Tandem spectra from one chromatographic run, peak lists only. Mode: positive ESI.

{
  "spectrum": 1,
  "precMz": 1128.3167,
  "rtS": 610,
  "x": [1128.317, 1111.286, 1095.265, 873.207, 651.145, 577.120, 503.108, 489.056, 429.089, 415.036, 369.121, 355.070, 341.018, 295.103, 281.051, 221.084, 207.032, 147.065],
  "intensity": [1.00, 0.05, 0.01, 0.01, 0.01, 0.01, 0.06, 0.01, 0.14, 0.01, 0.02, 0.13, 0.03, 0.02, 0.05, 0.04, 0.01, 0.01]
}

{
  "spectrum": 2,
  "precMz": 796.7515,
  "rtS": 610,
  "x": [607.559, 579.527, 578.523, 577.514, 553.509, 552.508, 551.494, 550.491, 549.488, 525.479, 524.474, 523.464, 522.461, 521.455, 497.447, 496.445, 495.440, 494.429],
  "intensity": [0.07, 0.73, 0.37, 0.12, 0.12, 0.08, 0.62, 0.46, 0.12, 0.29, 0.27, 1.00, 0.85, 0.28, 0.70, 0.72, 0.33, 0.07]
}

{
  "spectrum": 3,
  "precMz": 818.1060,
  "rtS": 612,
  "x": [800.761, 603.531, 601.516, 579.516, 577.516, 575.495, 573.469, 551.492, 551.482, 547.487, 547.454, 545.449, 523.476, 521.449, 520.539, 519.477, 519.436, 518.516],
  "intensity": [0.17, 0.21, 0.21, 0.58, 0.38, 0.12, 0.24, 0.21, 0.14, 0.14, 0.13, 0.44, 0.52, 1.00, 0.21, 0.28, 0.45, 0.34]
}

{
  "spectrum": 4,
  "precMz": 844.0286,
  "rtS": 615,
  "x": [827.729, 826.802, 756.555, 742.592, 599.513, 577.532, 577.510, 575.531, 571.492, 571.451, 549.501, 548.466, 547.466, 545.473, 545.444, 544.533, 523.468, 233.185],
  "intensity": [0.75, 0.60, 0.32, 0.43, 0.48, 0.37, 1.00, 0.37, 0.65, 0.47, 0.30, 0.61, 0.85, 0.76, 0.99, 0.64, 0.45, 0.30]
}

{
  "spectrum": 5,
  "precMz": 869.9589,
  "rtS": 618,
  "x": [866.924, 853.732, 852.750, 811.694, 811.636, 782.592, 782.564, 599.494, 597.493, 588.596, 577.494, 575.524, 575.497, 573.489, 571.479, 549.491, 313.286, 265.268],
  "intensity": [0.18, 0.47, 0.43, 0.21, 0.57, 0.31, 0.31, 0.38, 1.00, 0.32, 0.32, 0.21, 0.60, 0.77, 0.41, 0.56, 0.29, 0.34]
}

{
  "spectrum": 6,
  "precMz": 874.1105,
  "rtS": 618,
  "x": [870.987, 857.748, 856.745, 838.737, 602.519, 601.515, 600.505, 599.501, 578.520, 577.514, 576.504, 575.500, 574.490, 573.487, 313.274, 264.241, 263.237, 261.221],
  "intensity": [0.06, 0.07, 0.94, 0.15, 0.35, 0.25, 0.94, 0.58, 0.45, 0.36, 1.00, 0.72, 0.52, 0.33, 0.06, 0.04, 0.10, 0.07]
}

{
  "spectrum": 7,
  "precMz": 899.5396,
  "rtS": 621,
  "x": [896.914, 882.761, 864.753, 626.523, 625.520, 604.536, 603.535, 602.520, 601.517, 600.505, 599.502, 598.492, 597.488, 578.523, 576.507, 575.504, 339.289, 261.222],
  "intensity": [0.07, 1.00, 0.19, 0.67, 0.16, 0.51, 0.33, 0.80, 0.65, 0.78, 0.61, 0.16, 0.08, 0.08, 0.26, 0.17, 0.07, 0.07]
}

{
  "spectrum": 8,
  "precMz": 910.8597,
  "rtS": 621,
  "x": [893.758, 892.848, 828.709, 637.519, 630.619, 625.518, 623.503, 613.516, 612.609, 611.499, 591.531, 589.519, 577.518, 563.503, 327.290, 287.237, 269.227, 262.253],
  "intensity": [0.45, 0.96, 0.28, 0.12, 0.11, 0.12, 0.26, 0.22, 0.15, 0.23, 0.20, 1.00, 0.13, 0.15, 0.05, 0.08, 0.05, 0.09]
}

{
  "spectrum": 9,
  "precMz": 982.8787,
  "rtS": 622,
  "x": [982.880, 102.129],
  "intensity": [1.00, 0.18]
}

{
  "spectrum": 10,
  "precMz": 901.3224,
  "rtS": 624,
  "x": [901.320, 884.769, 883.765, 628.529, 627.526, 626.519, 605.542, 604.534, 603.527, 602.519, 601.512, 600.506, 599.503, 596.858, 580.529, 579.526, 578.522, 577.516],
  "intensity": [0.37, 0.46, 0.25, 0.21, 0.36, 0.23, 0.08, 0.18, 0.22, 0.37, 0.42, 0.25, 0.08, 0.13, 0.44, 1.00, 0.80, 0.30]
}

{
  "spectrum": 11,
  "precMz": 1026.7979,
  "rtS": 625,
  "x": [1026.812, 854.732, 854.700, 853.733, 603.524, 446.121, 445.119, 430.089, 429.095, 372.105, 371.100, 356.066, 355.070, 341.018, 281.053, 266.999, 196.143, 102.092],
  "intensity": [1.00, 0.05, 0.03, 0.17, 0.02, 0.04, 0.06, 0.03, 0.06, 0.05, 0.18, 0.04, 0.15, 0.03, 0.07, 0.03, 0.02, 0.02]
}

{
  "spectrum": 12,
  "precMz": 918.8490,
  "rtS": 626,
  "x": [918.845, 615.900, 614.895, 613.891, 612.887, 88.113],
  "intensity": [0.62, 0.05, 0.82, 1.00, 0.08, 0.28]
}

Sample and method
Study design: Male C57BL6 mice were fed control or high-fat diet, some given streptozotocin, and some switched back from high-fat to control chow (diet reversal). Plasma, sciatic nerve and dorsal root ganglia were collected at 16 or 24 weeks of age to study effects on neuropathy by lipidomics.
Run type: pooled QC
Project: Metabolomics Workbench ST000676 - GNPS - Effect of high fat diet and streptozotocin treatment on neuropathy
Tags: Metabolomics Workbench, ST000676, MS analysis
